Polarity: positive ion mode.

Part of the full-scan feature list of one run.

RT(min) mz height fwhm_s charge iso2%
12.06 703.403 1.4e1 4 - -
12.07 402.300 6.1e1 5 - -
12.08 349.301 3.0e1 6 - -
12.08 186.963 2.6e1 5 - -
12.08 292.261 1.6e1 6 - -
12.08 158.966 5.3e1 18 1 -
12.08 158.009 1.8e1 7 - -
12.10 459.347 1.4e1 3 - -
12.11 154.967 1.4e1 8 - -
12.12 130.970 1.7e1 3 - -
12.13 415.310 3.6e1 9 - -
12.13 241.891 1.4e1 6 - -
12.14 350.330 1.8e1 3 - -
12.15 436.287 4.3e1 5 - -
12.15 262.148 3.4e1 4 - -
12.15 182.974 2.6e1 8 - -
12.15 561.293 2.3e1 9 - -
12.16 424.365 1.8e1 5 - -
12.17 394.357 3.2e1 7 - -
12.18 141.963 3.0e1 5 - -
12.19 480.317 3.7e1 5 - -
12.19 337.283 2.9e1 10 - -
12.19 619.293 2.3e1 8 - -
12.19 296.150 2.0e1 4 - -
12.19 276.635 1.7e1 5 - -
12.19 275.631 1.5e1 6 - -
12.19 371.282 3.0e1 13 - -
12.19 297.148 3.0e1 5 - -
12.19 298.144 1.7e1 4 - -
12.19 524.803 1.6e1 4 2 -
12.19 158.007 1.5e1 5 - -
12.19 599.307 1.5e1 5 - -
12.19 327.254 1.4e1 9 - -
12.20 186.958 1.7e1 7 - -
12.20 100.013 1.5e1 5 - -
12.21 141.989 2.8e1 5 - -
12.23 154.976 2.6e1 7 - -
12.24 184.990 3.7e1 11 - -
12.24 241.893 1.6e1 8 - -
12.24 140.964 1.5e1 3 - -
12.25 130.971 1.5e1 6 - -
12.26 428.343 1.7e1 3 - -
12.27 241.888 2.2e1 9 - -
12.28 415.229 6.0e1 7 1 -
12.29 433.240 5.4e1 11 - -
12.29 145.957 1.4e1 5 - -
12.29 128.955 2.1e1 7 - -
12.29 158.009 2.0e1 6 - -
12.31 113.968 4.4e1 40 - -
12.32 184.988 2.5e1 3 - -
12.33 335.267 5.2e1 6 - -
12.35 184.993 3.5e1 4 - -
12.36 243.891 1.7e1 5 - -
12.38 369.168 1.9e1 6 - -
12.40 357.301 2.6e1 8 - -
12.40 140.995 2.0e1 5 - -
12.40 130.973 1.4e1 9 - -
12.40 110.020 3.6e1 81 - -
12.40 137.970 1.4e1 6 - -
12.41 703.401 2.2e1 3 - -
12.42 184.995 3.2e1 4 - -
12.42 143.963 2.5e1 2 - -
12.43 113.017 2.5e1 25 - -
12.44 415.240 2.7e1 4 - -
12.45 112.967 1.4e1 5 - -
12.46 145.960 2.3e1 11 - -
12.46 184.990 3.9e1 6 - -
12.47 165.991 1.6e1 5 - -
12.48 141.961 3.0e1 5 - -
12.49 158.009 1.8e1 6 - -
12.50 182.966 2.9e1 5 - -
12.50 140.956 1.5e1 5 - -
12.50 534.361 1.4e1 4 - -
12.51 263.246 2.6e1 4 - -
12.53 556.447 1.7e1 10 - -
12.53 165.986 1.5e1 3 - -
12.54 289.643 2.1e1 4 - -
12.55 288.642 2.1e1 5 - -
12.56 223.997 1.8e1 6 - -
12.58 149.027 4.1e1 6 - -
12.58 301.147 1.6e1 2 - -
12.58 101.073 1.5e1 19 - -
12.58 100.014 1.4e1 5 - -
12.60 140.998 2.9e1 4 - -
12.60 556.436 1.5e1 5 - -
12.61 512.420 2.3e1 7 - -
12.62 158.004 1.8e1 5 - -
12.63 223.993 1.6e1 4 - -
12.64 115.971 2.7e1 2 - -
12.65 137.967 1.7e1 10 - -
12.65 154.974 1.7e1 3 - -
12.65 111.983 1.5e1 5 - -
12.66 128.954 1.7e1 14 - -
12.67 141.959 2.5e1 3 - -
12.68 140.999 2.4e1 4 - -
12.68 407.352 1.4e1 3 - -
12.69 468.397 3.0e1 13 - -
12.72 141.985 2.8e1 5 - -
12.73 223.990 1.9e1 6 - -
12.73 424.374 1.6e1 6 - -
